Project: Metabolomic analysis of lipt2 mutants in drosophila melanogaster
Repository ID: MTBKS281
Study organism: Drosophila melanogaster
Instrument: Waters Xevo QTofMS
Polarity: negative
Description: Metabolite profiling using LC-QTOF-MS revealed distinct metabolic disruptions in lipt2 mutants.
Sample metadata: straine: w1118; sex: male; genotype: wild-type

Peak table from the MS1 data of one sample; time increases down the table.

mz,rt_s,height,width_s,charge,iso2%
234.008,960,9.1e0,7,-,-
606.457,960,7.1e0,5,-,-
153.867,961,2.2e1,8,-,-
399.949,961,8.1e0,7,-,-
161.912,962,2.5e1,6,-,-
892.554,962,2.0e1,6,-,-
171.102,962,9.1e0,5,-,-
607.441,962,4.1e0,8,-,-
792.532,962,1.6e1,5,-,-
265.154,962,5.1e0,5,-,-
132.043,962,4.1e0,8,-,-
231.866,963,2.2e1,3,-,-
816.583,963,2.1e1,9,-,-
747.440,963,2.0e1,6,-,-
182.994,963,7.7e0,3,-,-
660.428,964,2.0e1,4,-,-
152.878,964,6.1e0,5,-,-
115.007,964,1.3e1,9,-,-
619.461,964,8.1e0,8,-,-
102.934,965,2.0e1,4,-,-
137.894,965,1.3e1,8,-,-
789.458,965,4.2e0,6,-,-
817.581,966,1.0e1,6,-,-
105.019,966,9.1e0,6,-,-
866.456,966,8.6e0,6,-,-
753.545,966,2.3e1,13,-,-
547.418,966,1.9e1,4,-,-
109.039,966,4.1e0,5,-,-
135.896,967,2.6e1,24,-,-
323.215,967,1.0e1,5,-,-
381.265,967,7.8e0,8,-,-
171.947,968,1.5e1,8,-,-
591.287,968,8.1e0,4,-,-
92.931,968,7.1e0,6,-,-
748.412,968,5.1e0,6,-,-
181.071,969,2.2e1,11,-,-
202.859,969,1.1e1,4,-,-
231.866,969,2.7e1,4,-,-
201.859,969,2.6e1,7,-,-
219.041,969,1.4e1,8,-,-
